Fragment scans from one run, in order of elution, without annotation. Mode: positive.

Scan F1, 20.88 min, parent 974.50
616.4575, 65
618.4514, 59
634.4042, 79
692.3746, 60
694.3796, 95
710.3488, 77
860.2267, 100
862.2296, 64
898.1979, 60
902.1993, 57
914.1700, 74
916.1630, 58
918.1597, 93
960.1254, 54
964.7007, 59
965.4629, 82
966.7060, 87
967.1750, 54

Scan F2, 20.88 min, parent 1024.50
858.2040, 40
936.1734, 27
956.1744, 39
958.1861, 50
974.1093, 28
994.1212, 34
1001.7858, 54
1002.1033, 40
1004.0803, 86
1008.0795, 100
1010.0762, 31
1010.8400, 23
1011.7039, 46
1012.0964, 26
1013.6093, 52
1014.1077, 54
1019.3938, 34
1020.6675, 37

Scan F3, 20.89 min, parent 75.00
51.0224, 2
52.0289, 3
53.0008, 17
53.0381, 9
53.9971, 3
54.0387, 4
55.0533, 2
56.0478, 5
59.0490, 100
60.0489, 10
60.0788, 4
61.0289, 11
65.0387, 4
67.0535, 3
69.0441, 19
70.0644, 5
72.0796, 3
73.0633, 2

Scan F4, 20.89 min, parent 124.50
58.0656, 43
59.0493, 93
59.0720, 18
65.0391, 50
67.0509, 12
72.0819, 15
73.0643, 40
77.0374, 19
89.0584, 13
91.0547, 15
93.0604, 19
100.0756, 12
106.0653, 13
107.0708, 15
108.0808, 27
118.0859, 100
121.0314, 26
122.0959, 22

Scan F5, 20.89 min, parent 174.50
73.0661, 19
91.0557, 15
93.0642, 15
102.0922, 12
107.0809, 11
131.0851, 13
135.0460, 15
135.1055, 26
149.0229, 51
150.0292, 13
152.1436, 14
157.0835, 10
158.0983, 18
158.1542, 100
159.1022, 14
159.1547, 13
163.0402, 12
163.1223, 14

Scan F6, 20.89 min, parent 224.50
69.0698, 15
119.0866, 12
121.0280, 13
129.0698, 13
149.0247, 100
158.0256, 14
159.0688, 22
173.0864, 14
177.0561, 18
177.1259, 13
205.1595, 100
206.1670, 16
207.1658, 16
214.0922, 17
217.1104, 18
219.1763, 22
220.1836, 38
222.1178, 14

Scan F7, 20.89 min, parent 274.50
57.0694, 4
121.0272, 4
149.0234, 100
150.0271, 15
201.0456, 3
205.0867, 6
254.2475, 7
256.3008, 5
270.2803, 4

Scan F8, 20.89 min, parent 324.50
98.9842, 44
111.1153, 61
112.8950, 66
114.8928, 48
147.0801, 69
149.0232, 38
151.0955, 83
199.1673, 45
201.1523, 33
301.1418, 61
304.2997, 100
305.1474, 38
312.3642, 36
313.2113, 35
314.3328, 40
317.1152, 93
319.2859, 100
320.2950, 35

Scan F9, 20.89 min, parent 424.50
112.8972, 32
129.0190, 59
139.0020, 39
149.0242, 49
157.0134, 36
185.0828, 100
185.1171, 41
217.0347, 38
227.2011, 25
259.1572, 47
273.1006, 32
329.1612, 57
361.2217, 35
403.2421, 33
407.3375, 56
413.2639, 27
415.2839, 36
421.3570, 28

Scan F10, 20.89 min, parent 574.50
133.0840, 13
177.1149, 13
221.0848, 18
403.1438, 12
507.3955, 12
550.3710, 14
550.6263, 100
551.2238, 15
551.5080, 27
551.6306, 48
552.6360, 15
556.4360, 28
561.4323, 13
563.4713, 25
567.3333, 16
569.4525, 16
570.4545, 82
571.4577, 32

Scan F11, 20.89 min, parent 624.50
221.0870, 21
267.0013, 12
281.0554, 14
355.0714, 69
356.0690, 28
357.0709, 20
600.4681, 11
601.4233, 16
602.4306, 17
606.3736, 13
610.1858, 100
611.1860, 64
612.1855, 52
613.1847, 17
614.1752, 15
614.4877, 33
617.4233, 12
622.3926, 13

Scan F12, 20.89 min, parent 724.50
133.0879, 17
177.1139, 11
503.3070, 23
547.3418, 17
701.5003, 10
702.5372, 100
703.5477, 42
704.5493, 21
705.4998, 16
705.5528, 17
707.5023, 16
708.4700, 10
715.4384, 21
717.5167, 13
718.5696, 11
719.4548, 11
719.5458, 14
720.4874, 26

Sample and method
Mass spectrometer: TripleTOF 5600+
Sample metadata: run type: blank; method: SWATH positive mode
Project: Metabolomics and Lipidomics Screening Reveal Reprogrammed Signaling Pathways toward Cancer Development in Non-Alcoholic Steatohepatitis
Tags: NASH, HCC, Cancer, Metabolomics
Accession: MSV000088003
